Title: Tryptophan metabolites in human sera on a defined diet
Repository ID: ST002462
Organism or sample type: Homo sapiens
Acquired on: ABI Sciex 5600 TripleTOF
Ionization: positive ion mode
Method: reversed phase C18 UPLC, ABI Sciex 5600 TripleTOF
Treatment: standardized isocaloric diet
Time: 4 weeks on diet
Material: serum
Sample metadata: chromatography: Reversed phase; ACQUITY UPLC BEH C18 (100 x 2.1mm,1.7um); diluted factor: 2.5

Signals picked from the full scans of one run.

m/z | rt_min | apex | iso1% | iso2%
171.117 | 13.95 | 1.4e2 | - | -
416.832 | 13.95 | 8.4e1 | - | -
426.339 | 13.99 | 6.4e2 | - | -
341.354 | 13.99 | 5.0e2 | - | -
307.298 | 13.99 | 4.2e2 | 29 | -
476.900 | 13.99 | 3.9e2 | - | -
334.254 | 13.99 | 3.8e2 | - | -
441.991 | 13.99 | 3.5e2 | - | -
433.346 | 13.99 | 2.1e2 | - | -
299.253 | 13.99 | 2.0e2 | - | -
145.136 | 13.99 | 1.8e2 | - | -
403.823 | 13.99 | 1.7e2 | - | -
420.307 | 13.99 | 1.5e2 | - | -
477.374 | 13.99 | 1.4e2 | - | -
251.224 | 13.99 | 1.1e2 | - | -
173.171 | 13.99 | 1.1e2 | - | -
361.211 | 13.99 | 9.5e1 | - | -
446.369 | 14.03 | 5.7e2 | 48 | -
454.884 | 14.03 | 4.0e2 | - | -
425.332 | 14.03 | 3.8e2 | - | -
249.211 | 14.03 | 3.7e2 | - | -
433.372 | 14.03 | 3.5e2 | - | -
357.318 | 14.03 | 3.4e2 | - | -
463.398 | 14.03 | 2.5e2 | - | -
412.824 | 14.03 | 1.6e2 | - | -
404.327 | 14.03 | 1.5e2 | - | -
279.124 | 14.03 | 8.9e1 | - | -
99.977 | 14.03 | 8.2e1 | - | -
115.122 | 14.03 | 7.5e1 | - | -
203.185 | 14.07 | 1.7e2 | - | -
233.251 | 14.07 | 1.5e2 | - | -
424.825 | 14.11 | 6.3e2 | - | -
424.354 | 14.11 | 3.9e2 | - | -
226.241 | 14.11 | 3.8e2 | - | -
432.868 | 14.11 | 3.1e2 | - | -
483.380 | 14.11 | 2.9e2 | - | -
253.244 | 14.11 | 2.2e2 | - | -
247.216 | 14.11 | 2.0e2 | - | -
254.241 | 14.11 | 1.9e2 | - | -
467.371 | 14.11 | 1.5e2 | - | -
301.178 | 14.11 | 1.2e2 | - | -
53.847 | 14.11 | 6.6e1 | - | -
481.335 | 14.15 | 2.3e2 | - | -
334.288 | 14.22 | 5.2e2 | - | -
474.368 | 14.22 | 4.9e2 | - | -
356.274 | 14.22 | 4.1e2 | - | -
391.401 | 14.22 | 3.6e2 | - | -
269.239 | 14.22 | 3.3e2 | - | -
276.262 | 14.22 | 2.6e2 | - | -
453.362 | 14.22 | 1.5e2 | - | -
313.271 | 14.26 | 6.2e2 | - | -
421.844 | 14.26 | 4.2e2 | 52 | -
198.205 | 14.26 | 4.2e2 | - | -
447.400 | 14.26 | 4.2e2 | - | -
476.019 | 14.26 | 3.3e2 | - | -
399.825 | 14.26 | 3.0e2 | 36 | -
446.665 | 14.26 | 2.9e2 | - | -
461.678 | 14.26 | 2.5e2 | - | -
474.700 | 14.26 | 1.8e2 | - | -
356.334 | 14.26 | 1.0e2 | - | -
164.160 | 14.26 | 7.8e1 | - | -
350.271 | 14.30 | 6.2e2 | - | -
444.382 | 14.30 | 3.9e2 | - | -
304.261 | 14.30 | 2.6e2 | - | -
227.225 | 14.30 | 2.0e2 | - | -
283.294 | 14.30 | 1.6e2 | - | -
347.335 | 14.30 | 1.2e2 | - | -
416.337 | 14.30 | 6.5e1 | - | -
498.385 | 14.34 | 5.0e2 | - | -
380.292 | 14.34 | 3.0e2 | - | -
200.185 | 14.34 | 1.8e2 | - | -
163.164 | 14.34 | 1.3e2 | - | -
315.212 | 14.34 | 1.2e2 | - | -
494.901 | 14.38 | 6.6e2 | 70 | -
283.433 | 14.38 | 5.3e2 | - | -
351.285 | 14.38 | 3.4e2 | - | -
343.291 | 14.38 | 2.3e2 | - | -
306.312 | 14.38 | 2.2e2 | - | -
369.302 | 14.38 | 1.8e2 | - | -
212.188 | 14.38 | 1.7e2 | - | -
233.250 | 14.38 | 1.7e2 | - | -
363.298 | 14.38 | 1.5e2 | - | -
234.115 | 14.38 | 1.2e2 | - | -
378.369 | 14.38 | 1.1e2 | - | -
450.416 | 14.38 | 9.8e1 | - | -
247.269 | 14.38 | 9.1e1 | - | -
188.073 | 14.38 | 7.9e1 | - | -
159.153 | 14.41 | 3.7e2 | - | -
371.231 | 14.41 | 2.9e2 | - | -
273.198 | 14.41 | 2.2e2 | - | -
333.281 | 14.41 | 1.2e2 | - | -
186.169 | 14.41 | 9.9e1 | - | -
486.386 | 14.45 | 7.3e2 | 62 | -
499.386 | 14.45 | 3.8e2 | - | -
282.283 | 14.45 | 3.7e2 | - | -
464.872 | 14.45 | 3.3e2 | - | -
409.325 | 14.45 | 2.2e2 | - | -
415.200 | 14.45 | 2.0e2 | - | -
461.893 | 14.45 | 1.9e2 | - | -
462.393 | 14.45 | 1.9e2 | - | -
453.880 | 14.45 | 1.9e2 | - | -
273.250 | 14.45 | 1.7e2 | - | -
292.260 | 14.45 | 1.3e2 | - | -
368.234 | 14.45 | 9.8e1 | - | -
472.885 | 14.49 | 5.9e2 | 77 | -
495.703 | 14.49 | 3.3e2 | - | -
317.284 | 14.49 | 1.4e2 | - | -
309.238 | 14.49 | 1.3e2 | - | -
171.117 | 14.49 | 1.0e2 | - | -
217.203 | 14.49 | 1.0e2 | - | -
245.253 | 14.53 | 5.6e2 | - | -
252.259 | 14.53 | 5.1e2 | - | -
426.342 | 14.53 | 4.9e2 | - | -
279.191 | 14.53 | 4.4e2 | 20 | -
431.364 | 14.53 | 2.9e2 | - | -
407.287 | 14.53 | 2.2e2 | - | -
273.287 | 14.53 | 2.2e2 | - | -
261.178 | 14.53 | 2.1e2 | - | -
480.692 | 14.53 | 2.1e2 | - | -
206.112 | 14.53 | 1.5e2 | - | -
179.198 | 14.53 | 1.1e2 | - | -
439.880 | 14.53 | 1.1e2 | - | -
339.299 | 14.53 | 9.7e1 | - | -
165.180 | 14.53 | 9.6e1 | - | -
351.340 | 14.53 | 9.6e1 | - | -
309.243 | 14.53 | 7.7e1 | - | -
355.148 | 14.53 | 7.2e1 | - | -
297.276 | 14.57 | 5.3e2 | - | -
442.355 | 14.57 | 4.2e2 | - | -
207.195 | 14.57 | 4.2e2 | - | -
443.236 | 14.57 | 3.6e2 | - | -
450.869 | 14.57 | 3.1e2 | - | -
342.317 | 14.57 | 2.7e2 | - | -
189.182 | 14.57 | 1.8e2 | - | -
225.209 | 14.57 | 1.7e2 | - | -
269.277 | 14.57 | 1.7e2 | - | -
319.263 | 14.57 | 1.0e2 | - | -
203.199 | 14.57 | 1.0e2 | - | -
241.277 | 14.57 | 9.4e1 | - | -
111.126 | 14.57 | 5.9e1 | - | -
441.350 | 14.61 | 4.3e2 | - | -
239.262 | 14.61 | 4.3e2 | - | -
354.235 | 14.61 | 4.1e2 | 32 | 40
365.329 | 14.61 | 3.8e2 | - | -
369.239 | 14.61 | 3.1e2 | - | -
449.414 | 14.61 | 2.9e2 | - | -
393.341 | 14.61 | 2.9e2 | - | -
489.420 | 14.61 | 2.7e2 | - | -
370.245 | 14.61 | 1.7e2 | - | -
371.144 | 14.61 | 1.7e2 | - | -
372.404 | 14.61 | 1.6e2 | - | -
301.245 | 14.61 | 1.3e2 | - | -
270.308 | 14.61 | 1.2e2 | - | -
367.342 | 14.61 | 1.2e2 | - | -
364.323 | 14.64 | 6.4e2 | - | -
255.260 | 14.64 | 2.6e2 | - | -
460.377 | 14.64 | 2.2e2 | - | -
343.171 | 14.64 | 1.9e2 | - | -
371.364 | 14.64 | 1.6e2 | - | -
118.096 | 14.64 | 1.1e2 | - | -
267.260 | 14.64 | 8.8e1 | - | -
389.313 | 14.68 | 5.7e2 | 31 | -
429.309 | 14.68 | 2.3e2 | - | -
342.821 | 14.68 | 2.2e2 | - | -
420.340 | 14.68 | 2.2e2 | 46 | -
433.379 | 14.68 | 1.1e2 | - | -
137.144 | 14.68 | 1.0e2 | - | -
431.330 | 14.72 | 7.1e2 | - | -
467.356 | 14.72 | 4.3e2 | - | -
307.297 | 14.72 | 4.0e2 | - | -
149.146 | 14.72 | 4.0e2 | - | -
55.045 | 14.72 | 3.9e2 | - | -
161.148 | 14.72 | 3.2e2 | - | -
468.364 | 14.72 | 2.8e2 | - | -
429.358 | 14.72 | 1.5e2 | - | -
239.114 | 14.72 | 8.6e1 | - | -
90.514 | 14.72 | 8.5e1 | - | -
92.044 | 14.72 | 8.0e1 | - | -
359.334 | 14.76 | 1.9e2 | - | -
135.129 | 14.76 | 1.8e2 | - | -
398.813 | 14.76 | 1.7e2 | - | -
417.345 | 14.76 | 1.5e2 | - | -
499.411 | 14.76 | 1.5e2 | - | -
477.371 | 14.76 | 1.5e2 | - | -
165.143 | 14.76 | 1.4e2 | - | -
466.013 | 14.76 | 1.3e2 | - | -
383.334 | 14.76 | 1.3e2 | - | -
495.367 | 14.76 | 1.3e2 | - | -
282.309 | 14.76 | 1.1e2 | - | -
421.305 | 14.80 | 1.7e2 | - | -
481.291 | 14.80 | 1.6e2 | - | -
311.216 | 14.80 | 1.6e2 | - | -
428.854 | 14.80 | 1.4e2 | - | -
451.671 | 14.80 | 1.2e2 | - | -
435.363 | 14.80 | 1.2e2 | - | -
404.325 | 14.80 | 1.1e2 | - | -
143.972 | 14.80 | 6.6e1 | - | -
478.386 | 14.84 | 6.9e2 | - | -
409.316 | 14.84 | 5.8e2 | 25 | -
487.356 | 14.84 | 5.0e2 | - | -
